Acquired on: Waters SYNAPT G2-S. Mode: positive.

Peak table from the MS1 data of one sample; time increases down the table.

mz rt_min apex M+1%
124.087 16.51 7.4e2 -
182.190 16.54 7.5e2 -
762.225 16.63 7.3e2 -
799.252 16.65 6.1e2 -
614.179 16.71 9.6e2 -
282.051 16.73 4.9e2 -
439.169 16.78 6.1e2 -
522.596 16.78 5.0e2 48
536.164 16.81 2.8e3 51
230.248 16.81 1.1e3 -
689.195 16.81 5.7e2 -
503.106 16.83 7.6e2 -
401.216 16.83 6.0e2 -
356.071 16.83 5.5e2 -
837.236 16.85 5.0e2 42
130.159 16.86 1.1e3 -
226.180 16.90 7.8e2 -
539.163 16.90 5.1e2 -
835.239 16.96 2.0e3 -
801.246 16.96 8.2e2 -
613.181 16.99 2.0e3 -
836.245 17.01 6.5e2 -
285.334 17.11 1.1e3 -
800.240 17.11 8.1e2 -
763.218 17.13 5.7e2 -
439.172 17.18 9.2e2 29
689.202 17.23 5.5e2 -
782.147 17.26 8.3e2 51
538.163 17.28 1.2e3 -
528.512 17.30 6.3e2 -
688.208 17.31 1.0e3 -
633.111 17.33 8.3e2 -
500.481 17.40 5.0e2 -
537.165 17.43 1.4e3 -
763.222 17.43 5.3e2 -
401.216 17.50 5.8e2 -
111.091 17.52 5.8e2 -
632.112 17.53 8.4e2 -
802.252 17.53 6.3e2 -
803.244 17.53 5.4e2 -
139.915 17.60 7.4e2 -
341.020 17.60 5.6e2 -
160.901 17.67 1.1e3 -
415.037 17.67 5.1e2 -
631.112 17.69 1.6e3 -
800.248 17.70 2.1e3 -
801.246 17.84 1.6e3 52
782.160 18.04 5.3e2 -
460.478 18.07 6.1e2 -
632.113 18.12 8.2e2 -
706.132 18.14 2.1e3 -
178.873 18.16 9.5e2 -
836.234 18.16 6.0e2 -
762.207 18.16 5.3e2 -
687.207 18.19 1.2e3 -
516.537 18.24 6.9e2 -
708.130 18.28 8.5e2 -
439.172 18.30 1.1e3 27
112.896 18.32 1.3e3 -
402.408 18.41 7.2e2 -
335.341 18.44 4.8e2 -
836.238 18.48 7.8e2 -
614.183 18.48 6.5e2 -
294.929 18.49 5.8e2 -
241.272 18.51 9.8e2 -
707.130 18.53 1.8e3 -
516.540 18.53 7.7e2 -
688.207 18.53 7.4e2 -
114.893 18.54 6.8e2 -
136.940 18.59 6.2e2 -
530.529 18.62 5.7e2 32
278.953 18.69 6.3e2 -
762.225 18.71 6.0e2 -
376.932 18.76 5.6e2 -
241.988 18.78 5.4e2 -
460.478 18.78 5.0e2 -
522.596 18.80 6.7e2 -
415.037 18.86 5.4e2 -
341.018 18.91 5.6e2 -
799.235 19.03 5.9e2 -
158.012 19.11 2.6e3 -
102.968 19.11 5.9e2 -
528.516 19.13 6.3e2 -
322.989 19.16 5.6e2 -
260.956 19.16 5.3e2 -
836.237 19.18 7.6e2 46
439.174 19.20 9.1e2 -
241.989 19.20 8.2e2 -
570.596 19.20 6.8e2 -
143.030 19.23 1.3e3 -
537.172 19.23 6.4e2 -
125.025 19.23 6.4e2 -
124.024 19.28 2.5e3 -
142.035 19.28 1.6e3 -
326.378 19.28 9.3e2 -
126.022 19.28 6.2e2 -
460.478 19.28 5.5e2 -
522.596 19.28 5.4e2 -
401.217 19.30 5.2e2 -
260.957 19.32 5.0e2 -
242.985 19.35 6.4e2 -
180.978 19.35 5.0e2 -
285.334 19.45 9.1e2 -
436.943 19.50 7.0e2 -
762.208 19.50 6.0e2 -
551.630 19.57 1.3e3 -
338.967 19.60 1.5e3 -
101.950 19.68 4.8e2 -
257.968 19.72 9.1e2 -
360.958 19.75 8.2e2 -
570.596 19.80 7.0e2 -
614.181 19.84 5.2e2 -
836.235 19.85 7.1e2 -
802.237 19.93 6.0e2 -
414.954 19.97 9.5e2 -
460.477 19.97 5.5e2 -
530.531 19.97 4.8e2 -
688.193 19.98 7.2e2 -
159.008 20.00 2.6e3 -
262.981 20.00 6.3e2 -
232.920 20.00 5.5e2 -
214.954 20.05 7.1e2 -
801.255 20.05 5.9e2 -
102.968 20.10 7.2e2 -
226.180 20.36 4.8e2 -
836.241 20.39 5.3e2 -
762.213 20.47 7.5e2 38
836.235 20.57 7.4e2 -
762.216 20.62 9.2e2 -
782.140 20.64 6.2e2 -
257.968 20.72 6.4e2 -
780.149 20.74 1.4e3 -
247.031 20.77 5.0e2 -
142.035 20.81 8.4e2 -
114.893 20.81 5.0e2 -
360.957 20.88 4.9e2 -
782.143 20.89 6.1e2 60
613.188 20.91 6.1e2 -
124.087 20.91 5.9e2 -
707.134 20.94 1.1e3 -
802.244 20.99 6.8e2 -
335.341 21.01 4.9e2 -
102.968 21.06 5.3e2 -
801.252 21.11 9.6e2 -
762.217 21.14 1.0e3 -
800.247 21.20 1.6e3 -
783.146 21.23 4.9e2 -
570.596 21.29 5.0e2 -
706.138 21.33 7.0e2 -
538.161 21.61 5.4e2 -
530.529 21.61 5.3e2 -
803.244 21.63 5.4e2 31
341.018 21.65 4.8e2 -
708.128 21.66 5.4e2 -
785.231 21.68 7.5e2 -
836.242 21.73 7.0e2 -
230.249 21.75 5.7e2 -
762.227 22.00 5.3e2 -
786.233 22.02 4.9e2 -
538.158 22.06 5.7e2 -
389.396 22.08 6.2e2 -
139.915 22.10 5.9e2 -
537.167 22.13 8.3e2 -
538.165 22.13 6.7e2 -
112.896 22.17 9.5e2 -
402.409 22.20 8.1e2 -
802.245 22.25 7.6e2 -
114.893 22.25 5.6e2 -
460.478 22.27 6.0e2 -
530.528 22.27 5.1e2 -
360.956 22.30 5.2e2 -
708.134 22.50 6.2e2 38
786.237 22.70 5.4e2 -
836.246 22.70 5.1e2 74
488.509 22.70 5.1e2 -
460.476 22.87 4.9e2 -
785.230 22.90 6.4e2 -
835.238 22.96 1.5e3 -
124.087 22.97 4.8e2 -
133.063 22.99 5.3e2 -
389.397 23.01 5.3e2 -
171.150 23.01 5.0e2 -
782.148 23.17 7.1e2 -
762.218 23.31 1.0e3 -
781.156 23.38 9.0e2 -
787.232 23.42 4.9e2 -
762.210 23.61 6.6e2 -
785.229 23.61 5.0e2 -
762.218 23.69 9.9e2 -
460.478 23.73 6.5e2 -
802.253 23.73 5.0e2 62
124.024 23.75 6.6e2 -
782.149 23.76 6.8e2 65
707.129 23.78 9.7e2 -
124.087 23.78 7.6e2 -
800.247 23.83 1.4e3 -
114.893 23.85 5.8e2 -
538.162 23.87 5.5e2 -
158.012 23.90 8.6e2 -
139.915 23.90 7.0e2 -
142.035 23.90 4.8e2 -
360.958 23.92 5.0e2 -
836.245 24.00 6.0e2 -
762.212 24.21 8.5e2 -
800.257 24.30 5.8e2 -
762.217 24.42 1.1e3 36
707.135 24.50 1.0e3 -
836.250 24.52 5.0e2 -
139.915 24.85 6.7e2 -
212.236 24.92 5.9e2 -
